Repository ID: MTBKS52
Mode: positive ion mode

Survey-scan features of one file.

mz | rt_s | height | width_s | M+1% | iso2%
386.902 | 43 | 8.0e1 | 4 | - | -
140.963 | 44 | 2.5e2 | 5 | - | -
299.890 | 44 | 9.6e1 | 4 | - | -
214.911 | 44 | 8.1e1 | 3 | - | -
320.848 | 46 | 1.0e3 | 2 | - | -
322.849 | 46 | 4.1e2 | 2 | - | -
542.691 | 46 | 6.1e2 | 3 | - | -
526.723 | 46 | 3.0e2 | 2 | - | -
442.767 | 46 | 2.5e2 | 2 | - | -
458.740 | 47 | 4.8e2 | 3 | - | -
544.690 | 47 | 3.0e2 | 2 | - | -
460.738 | 47 | 2.0e2 | 3 | - | -
190.909 | 47 | 1.1e2 | 3 | - | -
444.768 | 47 | 7.7e1 | 3 | - | -
290.832 | 47 | 2.2e3 | 3 | 5 | 35
716.554 | 47 | 2.8e2 | 3 | - | -
616.627 | 47 | 2.1e2 | 2 | - | -
636.595 | 47 | 7.6e1 | 3 | - | -
122.925 | 48 | 1.1e3 | 3 | - | -
208.879 | 48 | 4.6e2 | 3 | - | -
548.649 | 48 | 2.6e2 | 2 | - | -
634.596 | 48 | 2.0e2 | 3 | - | -
294.833 | 48 | 1.1e2 | 3 | - | -
1058.330 | 48 | 9.0e1 | 3 | - | -
124.927 | 48 | 2.0e2 | 4 | - | -
624.589 | 48 | 1.3e2 | 2 | - | -
208.967 | 49 | 8.4e2 | 2 | - | -
175.116 | 49 | 2.9e2 | 2 | - | -
204.865 | 49 | 2.1e2 | 2 | - | -
104.103 | 50 | 6.7e2 | 2 | - | -
185.029 | 50 | 3.9e2 | 2 | - | -
171.015 | 50 | 3.2e2 | 2 | - | -
222.025 | 50 | 3.1e2 | 2 | - | -
340.787 | 50 | 1.7e2 | 2 | - | -
174.892 | 50 | 2.3e2 | 6 | - | -
446.733 | 50 | 1.9e2 | 3 | - | -
310.811 | 50 | 1.7e2 | 4 | - | -
105.115 | 50 | 1.3e2 | 3 | - | -
305.121 | 50 | 1.0e2 | 3 | - | -
258.100 | 51 | 2.6e2 | 3 | - | -
148.058 | 51 | 5.0e2 | 3 | 12 | -
130.049 | 51 | 4.4e2 | 3 | 14 | -
102.059 | 51 | 1.1e2 | 4 | - | -
215.012 | 52 | 2.7e2 | 4 | - | -
219.019 | 52 | 2.4e2 | 5 | - | -
147.076 | 52 | 2.4e2 | 5 | - | -
455.083 | 53 | 1.4e3 | 3 | - | -
457.083 | 53 | 2.2e2 | 2 | - | -
564.172 | 53 | 9.4e1 | 2 | - | -
159.051 | 53 | 7.8e1 | 3 | - | -
138.052 | 54 | 4.7e2 | 3 | 15 | -
293.046 | 54 | 1.1e3 | 2 | - | -
295.050 | 54 | 1.5e2 | 2 | - | -
116.071 | 55 | 4.6e2 | 2 | - | -
723.136 | 55 | 4.6e2 | 3 | 33 | -
490.144 | 55 | 2.6e2 | 3 | - | -
783.152 | 55 | 1.5e2 | 2 | - | -
261.029 | 55 | 1.2e2 | 4 | - | -
161.091 | 55 | 9.6e1 | 3 | - | -
348.048 | 56 | 1.2e3 | 2 | - | -
543.090 | 56 | 7.3e2 | 4 | 26 | -
365.083 | 56 | 5.7e2 | 4 | - | -
263.004 | 56 | 5.0e2 | 8 | - | -
325.097 | 56 | 3.1e2 | 3 | - | -
276.109 | 56 | 2.3e2 | 3 | - | -
127.041 | 56 | 1.8e2 | 3 | - | -
484.084 | 56 | 1.8e2 | 2 | - | -
343.106 | 56 | 1.6e2 | 2 | - | -
514.091 | 56 | 1.3e2 | 3 | - | -
503.170 | 56 | 1.2e2 | 2 | - | -
145.050 | 56 | 1.2e2 | 3 | - | -
366.093 | 56 | 9.4e1 | 4 | - | -
136.063 | 56 | 9.3e1 | 2 | - | -
690.126 | 56 | 8.7e1 | 2 | - | -
381.038 | 56 | 3.4e3 | 3 | - | -
382.055 | 56 | 1.1e3 | 4 | - | -
383.054 | 56 | 9.4e2 | 4 | 17 | -
643.117 | 56 | 2.2e2 | 3 | 19 | -
673.124 | 56 | 1.6e2 | 2 | 28 | -
146.092 | 56 | 8.2e1 | 2 | - | -
460.172 | 57 | 2.7e2 | 4 | 17 | -
859.054 | 57 | 1.4e2 | 4 | 34 | -
229.147 | 57 | 1.0e2 | 2 | - | -
185.006 | 57 | 9.9e1 | 3 | - | -
118.088 | 58 | 3.3e2 | 4 | - | -
623.011 | 59 | 7.8e1 | 3 | - | -
242.983 | 59 | 3.9e2 | 4 | - | -
277.022 | 60 | 1.3e2 | 5 | - | -
263.007 | 64 | 2.3e2 | 11 | - | -
348.046 | 80 | 1.1e3 | 3 | - | -
118.088 | 80 | 2.5e2 | 3 | 11 | -
484.084 | 80 | 1.9e2 | 2 | 15 | -
146.092 | 80 | 1.0e2 | 3 | - | -
277.022 | 80 | 7.8e1 | 8 | - | -
364.043 | 81 | 1.3e2 | 3 | - | -
185.005 | 81 | 1.5e2 | 5 | - | -
133.034 | 86 | 1.1e2 | 6 | - | -
150.058 | 86 | 1.6e2 | 6 | - | -
348.051 | 87 | 8.5e1 | 5 | - | -
242.982 | 90 | 2.0e2 | 3 | - | -
